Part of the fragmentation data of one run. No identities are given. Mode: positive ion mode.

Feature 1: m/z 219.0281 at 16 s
#mass/charge	I
82.943	453
83.913	31
84.080	70
87.976	193
90.977	107
134.021	65
149.994	276
150.019	140
159.049	36
177.061	510
203.043	114
219.028	999

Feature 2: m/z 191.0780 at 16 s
#mass/charge	I
122.926	192
131.097	74
134.025	101
146.020	37
147.012	60
151.089	66
173.029	101
173.069	52
173.099	27
174.011	37
175.000	64
189.235	25
191.078	999

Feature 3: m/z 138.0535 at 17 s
#mass/charge	I
93.043	34
95.059	32
97.038	11
108.048	10
119.041	10
121.017	10
121.040	256
121.118	8
122.036	27
122.882	8
123.043	10
138.053	999

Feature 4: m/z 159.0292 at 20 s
#mass/charge	I
86.095	24
96.076	15
101.059	62
112.077	12
113.071	77
114.061	12
115.057	13
129.104	15
130.087	18
130.105	16
131.081	18
140.071	13
141.065	14
142.089	30
143.118	13
147.116	21
150.034	17
159.029	999

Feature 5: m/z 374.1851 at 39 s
#mass/charge	I
86.093	41
87.099	43
88.043	59
120.082	571
129.102	111
132.103	202
141.094	55
166.089	999
167.090	102
181.089	47
184.065	47
186.094	49
195.119	46
195.150	44
201.128	62
206.056	41
209.092	67
213.087	41
214.112	47
228.102	58
229.120	41
236.035	46
242.061	47
246.164	64
247.110	44
248.090	41
260.188	41
261.114	53
263.220	58
263.238	62
321.027	43
329.105	41
335.168	55
353.989	46
357.180	62
365.653	41

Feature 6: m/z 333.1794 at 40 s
#mass/charge	I
77.039	49
86.099	62
116.074	104
120.082	753
126.093	47
132.101	141
147.074	44
148.055	70
161.103	44
161.146	47
166.087	999
167.087	243
173.130	105
175.108	47
177.093	52
186.123	47
187.106	105
193.999	50
200.138	65
201.014	45
202.044	47
203.144	86
213.073	44
214.119	74
215.138	121
216.101	44
217.079	107
234.036	45
273.111	57
289.147	58
299.153	45
300.080	47
311.073	74
312.049	63
331.257	55
333.181	84

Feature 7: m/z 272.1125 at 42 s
#mass/charge	I
89.045	50
97.029	62
102.058	34
115.077	64
116.070	48
130.087	52
132.104	32
133.064	46
143.072	38
147.121	46
155.006	38
155.084	80
164.104	66
169.134	48
170.959	60
174.085	62
179.150	40
183.116	52
186.041	60
191.040	54
199.981	48
203.055	56
209.103	40
211.106	40
223.112	28
225.143	44
231.101	78
245.082	42
248.142	54
253.125	92
254.121	54
255.051	54
255.153	40
267.172	58
270.130	36
272.115	999

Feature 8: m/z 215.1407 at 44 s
#mass/charge	I
84.081	93
102.053	50
116.066	144
121.063	50
124.993	48
129.102	53
132.959	58
147.109	69
149.014	48
152.069	88
158.929	64
168.069	42
169.120	45
173.984	197
181.121	69
187.999	45
189.158	56
190.986	56
191.972	58
197.074	64
199.068	53
200.131	56
215.143	999

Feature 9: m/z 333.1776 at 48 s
#mass/charge	I
116.036	123
120.080	999
121.087	140
126.055	152
129.103	210
131.048	173
133.089	136
147.118	136
149.056	132
157.103	123
157.135	197
166.087	872
167.092	234
171.083	238
184.093	197
187.110	300
190.027	132
196.100	136
201.130	341
213.075	160
214.116	127
215.137	177
216.095	160
217.082	637
217.161	140
243.116	144
244.153	136
281.147	140
287.236	218
305.108	164
306.088	132
307.146	140
314.225	144
315.155	136
331.226	226
333.175	506

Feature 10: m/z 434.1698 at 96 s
#mass/charge	I
86.096	18
126.052	18
127.086	21
132.104	21
146.028	15
147.077	22
169.098	46
173.095	18
183.113	14
189.122	30
198.159	23
201.068	45
201.089	27
201.127	34
206.094	18
219.146	28
229.117	19
246.144	14
253.118	17
267.187	16
272.113	45
272.154	16
288.074	16
289.165	14
316.126	15
323.132	17
323.159	35
390.216	14
394.170	16
415.185	22
416.178	14
417.212	15
418.198	18
432.184	43
432.231	28
434.168	999

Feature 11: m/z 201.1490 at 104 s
#mass/charge	I
80.035	20
81.071	25
86.096	999
87.099	31
110.072	35
116.071	44
118.064	20
124.042	20
129.113	27
130.096	78
132.102	36
138.054	21
154.090	23
156.030	25
156.107	33
157.104	30
158.079	22
165.053	39
172.030	20
173.131	30
174.113	21
175.121	402
177.130	20
180.109	35
184.105	26
185.049	26
185.105	31
190.126	25
199.178	25
201.149	467

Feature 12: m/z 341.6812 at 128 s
#mass/charge	I
86.096	746
87.099	43
110.071	199
116.070	28
132.102	34
143.118	45
159.075	20
171.114	73
185.093	16
187.108	15
200.141	19
207.090	20
212.092	17
221.105	30
229.122	22
229.155	34
246.147	25
249.098	18
252.110	22
253.097	18
267.109	33
270.122	16
276.134	18
285.144	18
288.109	23
306.119	53
318.676	78
319.172	62
324.131	95
325.190	15
332.675	27
333.174	23
333.671	16
341.682	999

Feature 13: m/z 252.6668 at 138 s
#mass/charge	I
86.095	934
104.054	999
106.050	184
110.072	171
120.083	504
121.855	118
129.103	423
130.064	190
130.087	345
132.099	131
139.052	121
142.067	125
143.118	193
147.111	675
148.123	118
158.094	109
171.114	115
185.133	146
196.018	112
199.084	152
199.186	177
206.118	252
207.122	180
217.136	330
218.145	184
223.157	156
229.168	184
244.164	237
245.137	109
251.149	196

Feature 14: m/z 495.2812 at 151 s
#mass/charge	I
86.094	218
116.071	123
120.080	278
126.054	61
129.101	74
136.077	999
155.082	59
183.116	55
183.151	90
197.126	54
201.122	87
204.127	54
213.128	69
215.139	73
216.104	73
219.135	484
229.158	91
231.114	62
244.166	57
249.161	439
250.164	60
269.127	66
277.154	688
278.160	94
295.166	56
376.224	408
377.233	73
382.212	142
408.251	103
438.230	84
456.206	57
476.260	57
492.251	204
493.176	67
493.256	158
495.283	825

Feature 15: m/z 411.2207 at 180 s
#mass/charge	I
86.095	219
104.053	41
116.074	50
120.081	999
121.085	75
129.103	110
130.067	86
132.081	93
132.103	48
136.075	59
159.092	160
166.086	54
170.059	50
171.124	62
195.114	38
199.145	58
201.127	39
213.124	234
214.097	51
215.136	83
226.117	46
229.153	60
233.164	311
235.169	51
244.131	89
261.161	297
262.151	43
323.143	43
337.692	49
341.143	41
375.200	65
402.218	38
402.701	55
409.209	43
409.243	59
411.220	671

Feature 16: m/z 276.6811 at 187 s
#mass/charge	I
84.042	119
86.097	999
87.097	127
107.085	101
110.071	813
113.067	89
116.990	97
120.081	112
122.059	112
124.871	157
127.113	97
155.079	89
159.095	101
159.968	101
168.115	97
174.103	112
177.089	101
179.143	93
193.077	104
195.070	123
211.157	130
215.089	108
216.803	104
222.129	205
230.043	93
234.105	93
245.145	134
251.154	160
252.054	130
253.119	97
255.136	142
260.180	101
266.132	101
269.146	190
270.167	89
275.106	89

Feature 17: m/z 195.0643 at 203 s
#mass/charge	I
106.065	57
130.019	82
130.999	42
135.044	45
135.082	82
136.044	65
147.026	68
150.057	62
165.103	93
170.093	82
191.998	59
192.083	218
192.997	48
195.066	999

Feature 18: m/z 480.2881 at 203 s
#mass/charge	I
86.096	608
116.068	67
120.081	308
136.078	101
155.118	53
173.091	55
180.103	127
183.114	78
185.166	987
186.169	89
199.181	49
200.141	375
213.162	871
214.162	81
215.137	62
217.121	273
227.178	72
228.137	226
231.117	62
231.169	58
287.154	89
288.155	63
305.136	76
327.207	185
328.206	58
356.190	58
374.211	88
417.262	53
430.757	76
431.252	89
440.237	53
440.289	132
471.280	74
471.771	96
478.257	59
480.287	999

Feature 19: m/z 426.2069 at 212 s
#mass/charge	I
86.098	28
116.066	28
162.093	36
169.100	31
180.104	999
181.105	103
185.132	23
211.149	32
237.166	23
239.136	21
305.188	450
306.194	65
307.193	22
312.104	21
353.243	52
371.264	77
389.270	79
407.271	22
424.184	83
424.226	26
424.281	36
426.206	62

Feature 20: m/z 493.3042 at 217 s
#mass/charge	I
86.095	93
110.072	91
116.068	142
117.078	91
120.081	999
121.085	88
132.108	142
145.062	108
173.129	95
180.100	161
197.094	86
201.120	102
213.127	161
215.139	228
221.131	142
229.155	272
261.130	110
279.173	884
280.171	152
287.176	106
295.183	91
313.190	106
344.160	86
344.196	110
362.215	115
367.165	137
375.192	100
376.175	219
391.145	97
443.493	113
473.337	91
490.206	102
490.276	102
491.240	376
491.290	194
493.305	471

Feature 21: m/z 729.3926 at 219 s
#mass/charge	I
120.081	58
141.103	37
168.139	42
169.098	127
173.126	41
183.149	53
203.143	83
229.154	50
231.061	37
234.126	143
252.141	46
262.119	60
266.151	102
268.170	49
282.182	47
300.143	45
333.176	54
337.222	79
351.243	44
359.168	128
364.186	106
365.220	81
371.225	57
379.235	94
418.228	146
424.181	38
468.197	39
468.281	576
469.284	165
480.279	81
640.343	65
726.422	439
727.338	84
727.421	181
727.873	42
729.390	999

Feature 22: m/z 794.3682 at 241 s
#mass/charge	I
86.095	196
120.083	126
131.082	120
173.093	999
187.109	114
195.089	226
201.123	108
213.133	133
217.120	104
229.155	108
230.149	118
237.101	106
246.097	110
251.097	116
287.139	102
292.031	102
301.152	169
304.131	108
308.170	145
367.156	261
370.212	122
386.163	102
398.227	133
411.237	139
426.172	155
435.193	120
542.272	145
568.278	114
708.315	204
717.341	190
718.340	118
790.336	108
790.390	139
791.356	259
791.903	116
794.370	569

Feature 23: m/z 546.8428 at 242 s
#mass/charge	I
89.059	999
90.060	129
118.083	189
120.079	126
124.039	129
133.084	515
153.099	172
156.075	223
159.116	163
166.088	155
176.119	149
177.095	126
177.115	504
188.106	195
211.150	126
229.097	135
254.153	157
265.166	166
283.142	129
293.230	137
302.194	175
309.194	155
335.227	200
342.195	206
343.159	177
374.158	140
381.202	129
464.201	132
468.255	215
491.340	320
538.320	364
544.280	195
544.342	576
545.240	175
545.313	355
546.844	578

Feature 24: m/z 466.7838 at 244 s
#mass/charge	I
86.095	805
120.081	374
132.102	221
133.102	248
157.137	999
159.091	160
170.059	163
180.104	758
182.117	156
184.106	221
185.132	530
199.182	302
217.138	625
221.128	153
244.132	153
244.162	567
253.152	153
253.187	163
275.085	153
298.214	265
305.195	204
317.247	173
343.163	221
354.233	166
374.725	479
375.223	251
384.158	156
391.242	255
392.207	170
430.312	156
450.216	160
464.260	289
464.300	289
465.177	238
465.242	500
466.791	166

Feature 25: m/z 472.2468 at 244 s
#mass/charge	I
86.095	250
121.067	117
130.046	128
136.078	120
166.086	120
168.097	133
180.105	999
181.108	177
181.144	147
187.140	171
195.102	120
199.178	133
215.140	163
227.176	463
229.159	131
245.186	634
247.090	261
261.151	144
303.175	400
340.255	240
345.188	166
347.162	803
349.178	215
353.243	120
381.199	117
404.703	117
451.163	259
452.224	171
452.262	120
453.175	117
455.225	150
469.227	163
469.287	177
470.230	131
470.264	142
472.246	925

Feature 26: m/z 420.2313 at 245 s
#mass/charge	I
105.070	82
124.077	68
130.064	82
177.147	59
180.101	101
187.148	72
207.098	59
209.139	86
225.131	67
235.128	113
236.141	74
269.193	85
295.145	999
296.151	176
299.139	220
299.244	71
305.183	87
306.187	71
315.212	69
323.249	62
325.223	82
339.218	69
343.232	153
351.241	103
367.229	94
369.222	60
370.247	69
383.211	72
386.236	73
387.245	91
401.229	118
403.242	92
405.266	114
417.691	74
418.197	62
420.230	683

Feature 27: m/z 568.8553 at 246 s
#mass/charge	I
89.058	587
113.061	131
117.091	108
124.080	121
129.102	212
133.087	999
136.076	142
144.078	201
159.087	106
166.092	119
177.114	545
178.116	129
180.106	100
183.150	119
197.129	110
199.128	136
210.121	142
213.126	214
221.139	356
232.130	134
271.213	102
276.157	140
285.167	100
339.718	104
353.218	108
371.212	144
421.071	102
546.841	100
560.340	121
560.841	127
565.392	596
566.336	359
566.396	388
567.271	110
567.329	163
568.856	859

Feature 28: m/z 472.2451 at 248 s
#mass/charge	I
86.097	29
124.044	38
124.079	36
167.081	28
168.066	91
172.117	44
173.131	48
174.074	29
179.140	28
180.103	999
181.108	130
188.069	29
200.153	27
229.073	59
245.161	41
245.187	83
266.110	29
277.225	35
291.223	29
303.172	220
304.174	62
310.181	29
317.147	38
341.141	33
347.110	42
347.161	438
348.166	52
353.248	38
370.259	29
371.216	33
433.259	32
451.161	44
453.302	29
456.283	32
470.328	29
472.245	539

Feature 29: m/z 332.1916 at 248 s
#mass/charge	I
81.068	153
95.048	127
135.079	172
141.065	153
145.098	117
147.084	101
155.087	91
161.061	146
167.085	125
168.093	127
171.116	144
182.111	105
183.125	163
189.112	223
191.102	105
199.107	101
201.124	110
209.133	91
211.112	455
211.145	129
215.107	89
219.137	146
237.148	223
239.155	103
249.170	129
253.195	89
255.161	96
267.176	999
268.177	175
285.185	333
286.185	137
287.141	91
313.179	117
315.197	316
330.675	96
332.190	563

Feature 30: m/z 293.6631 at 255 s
#mass/charge	I
93.070	246
95.084	273
137.038	206
151.113	393
161.138	253
163.112	460
167.101	220
168.103	433
176.204	220
189.113	213
190.076	246
194.100	506
199.117	253
200.111	240
205.189	260
208.116	420
210.129	253
212.115	213
216.122	220
217.114	306
219.120	333
223.117	679
232.118	533
235.138	280
241.130	999
247.096	226
249.127	240
250.134	466
253.136	666
257.143	273
260.129	280
271.152	320
275.205	300
279.136	260
280.159	333
285.149	220

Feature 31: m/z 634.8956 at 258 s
#mass/charge	I
89.060	834
113.120	226
120.080	320
133.065	226
133.087	811
159.091	316
177.115	669
180.104	358
199.126	226
201.125	254
215.139	259
221.145	240
227.123	254
232.134	250
252.172	259
261.167	212
285.166	254
295.687	320
317.704	320
334.193	236
336.357	231
344.180	259
438.200	302
452.217	217
466.231	815
467.231	467
468.249	579
483.287	250
557.283	221
567.330	221
591.317	999
592.325	273
626.882	363
632.327	400
632.394	278
633.353	368

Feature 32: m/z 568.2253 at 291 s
#mass/charge	I
86.096	22
147.117	25
209.156	22
213.127	35
355.266	88
373.275	95
391.282	22
393.214	159
394.218	55
411.221	487
412.224	177
429.235	209
430.235	63
445.231	35
447.189	32
447.243	322
448.246	44
449.237	30
465.256	57
466.254	38
491.190	43
493.208	24
495.317	26
509.186	87
514.719	27
527.200	375
528.200	144
529.202	56
545.211	999
546.217	154
547.213	70
548.288	28
550.351	24
565.258	31
566.296	24
566.384	94

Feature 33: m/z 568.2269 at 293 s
#mass/charge	I
124.080	40
199.129	35
307.797	33
318.154	39
341.214	31
373.276	63
393.212	221
394.210	34
411.222	460
412.227	146
429.231	326
444.290	35
447.247	176
448.242	73
453.273	36
465.258	116
466.255	45
487.304	53
491.173	32
509.192	110
510.202	48
511.300	40
525.216	33
527.197	565
528.206	131
529.208	64
531.200	60
545.207	999
546.216	173
547.216	81
551.251	49
553.627	41
565.340	39
565.373	41
566.380	66
568.224	52

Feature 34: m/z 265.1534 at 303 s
#mass/charge	I
81.069	133
107.089	128
131.083	147
135.117	138
137.055	138
151.063	166
157.015	228
159.081	124
164.080	147
170.080	124
177.059	181
183.130	157
185.054	157
205.102	166
215.064	176
219.065	133
219.136	319
224.122	666
233.131	999
234.131	171
240.123	162
242.145	238
243.092	147
244.853	162
247.113	147
250.133	138
251.141	143
253.117	200
253.867	209
254.147	552
255.730	243
261.131	171
263.154	276

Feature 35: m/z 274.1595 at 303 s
#mass/charge	I
85.017	151
121.100	125
137.047	159
158.068	125
163.907	190
176.084	151
192.120	215
193.040	280
193.119	155
194.101	142
202.097	121
203.065	138
205.114	177
207.122	125
210.106	129
216.112	138
217.104	164
217.165	159
223.119	181
224.112	138
228.127	121
229.157	168
230.123	190
234.136	142
241.130	340
242.133	146
243.106	138
243.146	134
245.141	142
250.135	999
252.078	159
252.128	202
253.136	151
255.178	198
259.139	263
268.145	138

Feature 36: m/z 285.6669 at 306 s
#mass/charge	I
81.070	101
135.135	89
143.055	99
157.018	113
158.066	101
159.120	111
160.129	87
165.088	84
170.097	93
171.119	93
176.083	87
183.103	80
196.095	97
200.114	126
206.115	165
215.120	527
216.068	119
224.126	999
233.130	663
233.828	78
242.137	177
243.139	181
245.144	87
251.142	457
253.142	105
255.170	117
260.148	865
261.149	80
263.158	152
269.107	136
270.151	78
272.158	598
273.154	74
283.169	87

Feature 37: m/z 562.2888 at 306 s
#mass/charge	I
75.026	103
85.033	106
124.090	168
125.097	198
141.148	115
153.092	127
174.099	216
185.136	124
194.109	133
199.149	124
209.140	103
213.165	177
219.188	142
227.148	287
227.186	142
253.192	133
319.248	154
320.247	139
337.257	278
338.259	183
356.726	121
373.271	118
378.156	230
380.297	165
394.909	103
398.318	136
428.296	999
442.315	121
446.315	236
464.318	712
465.324	142
466.338	204
482.333	765
559.307	219
560.333	225
560.453	163

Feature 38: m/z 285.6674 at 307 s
#mass/charge	I
121.101	90
131.084	61
135.050	64
135.120	78
139.009	83
144.066	159
150.059	93
153.063	101
165.084	80
176.110	66
180.973	83
185.138	96
189.044	77
197.108	149
205.113	64
206.114	74
215.118	194
216.125	99
218.126	101
221.083	104
224.128	999
225.130	85
233.087	90
233.132	573
234.136	75
242.141	344
243.181	66
245.143	130
251.142	325
253.192	62
254.144	104
260.147	717
263.155	270
269.102	168
272.158	443
273.149	70

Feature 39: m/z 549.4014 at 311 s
#mass/charge	I
125.016	14
133.101	17
145.105	15
157.107	15
173.098	19
173.135	12
175.120	47
175.142	11
176.155	11
189.070	12
197.132	13
256.114	15
303.186	18
314.086	16
321.258	17
322.192	12
339.270	13
381.317	14
401.175	12
421.099	12
434.220	13
445.201	21
463.207	41
468.219	17
496.344	14
497.359	14
517.300	13
531.245	14
531.393	39
532.397	16
533.338	13
546.227	15
546.365	22
547.308	52
547.350	38
549.401	999

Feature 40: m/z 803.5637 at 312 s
#mass/charge	I
133.103	44
161.131	29
171.118	28
173.136	29
175.146	25
185.134	35
213.164	74
227.146	28
231.137	46
245.155	24
247.172	31
281.225	47
285.187	27
317.215	24
323.238	30
324.241	30
337.256	31
341.248	999
342.251	242
343.255	38
355.262	342
356.268	94
359.259	568
360.261	126
373.274	319
374.278	119
375.282	31
377.268	164
378.272	70
391.283	42
392.286	31
394.228	34
395.237	28
395.281	30
785.561	26
803.565	133

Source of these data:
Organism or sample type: Mus musculus
Mass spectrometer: maXis
Preparation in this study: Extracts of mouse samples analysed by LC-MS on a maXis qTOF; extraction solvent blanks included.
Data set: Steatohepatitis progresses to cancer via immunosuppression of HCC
